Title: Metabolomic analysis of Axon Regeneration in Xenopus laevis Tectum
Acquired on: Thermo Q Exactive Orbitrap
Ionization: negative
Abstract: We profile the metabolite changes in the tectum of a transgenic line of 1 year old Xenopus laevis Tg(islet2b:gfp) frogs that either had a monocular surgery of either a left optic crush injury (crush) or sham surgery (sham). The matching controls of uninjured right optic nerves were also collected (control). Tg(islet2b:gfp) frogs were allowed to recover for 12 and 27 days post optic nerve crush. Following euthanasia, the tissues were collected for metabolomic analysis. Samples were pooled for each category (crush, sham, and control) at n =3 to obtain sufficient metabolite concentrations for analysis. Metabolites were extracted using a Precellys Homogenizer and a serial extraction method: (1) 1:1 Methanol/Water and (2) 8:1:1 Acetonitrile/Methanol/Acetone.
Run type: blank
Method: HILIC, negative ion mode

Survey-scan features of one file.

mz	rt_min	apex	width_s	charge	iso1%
398.951	6.02	1.4e3	14	-	-
408.907	6.02	1.0e3	27	-	-
315.878	6.02	7.2e2	31	-	-
252.947	6.08	8.5e2	24	-	-
424.834	6.08	7.0e2	30	-	-
190.928	6.11	8.9e3	8	-	-
112.982	6.11	7.6e2	20	-	-
184.959	6.11	7.4e2	20	-	-
468.897	6.11	7.1e2	59	-	-
356.846	6.11	6.7e2	53	-	-
82.971	6.13	1.1e4	9	-	-
578.870	6.13	7.1e2	34	-	-
142.896	6.13	4.0e2	13	-	-
105.018	6.16	1.5e4	5	-	-
92.927	6.16	5.8e3	5	-	-
128.959	6.16	5.2e3	11	-	-
93.007	6.16	4.9e3	5	-	-
94.924	6.16	4.1e3	11	-	-
119.034	6.16	1.5e3	13	-	-
107.993	6.16	1.5e3	14	-	-
88.003	6.16	4.6e2	20	-	-
310.931	6.18	8.3e2	25	-	-
789.533	6.18	7.0e2	14	-	-
87.722	6.21	3.9e2	9	-	-
134.864	6.23	6.1e3	19	-	-
180.899	6.23	5.8e3	20	-	-
158.990	6.23	2.3e3	25	-	-
220.871	6.23	1.5e3	9	-	-
84.950	6.23	1.5e3	14	-	-
200.119	6.23	8.4e2	31	-	-
186.103	6.23	8.3e2	14	-	-
144.991	6.23	8.2e2	11	-	-
228.994	6.23	7.4e2	28	-	-
249.887	6.23	7.2e2	14	-	-
588.898	6.23	6.8e2	16	-	-
262.903	6.23	6.3e2	24	-	-
278.830	6.23	6.1e2	22	-	-
239.858	6.23	5.8e2	13	-	-
456.910	6.23	5.6e2	19	-	-
235.926	6.23	5.3e2	11	-	-
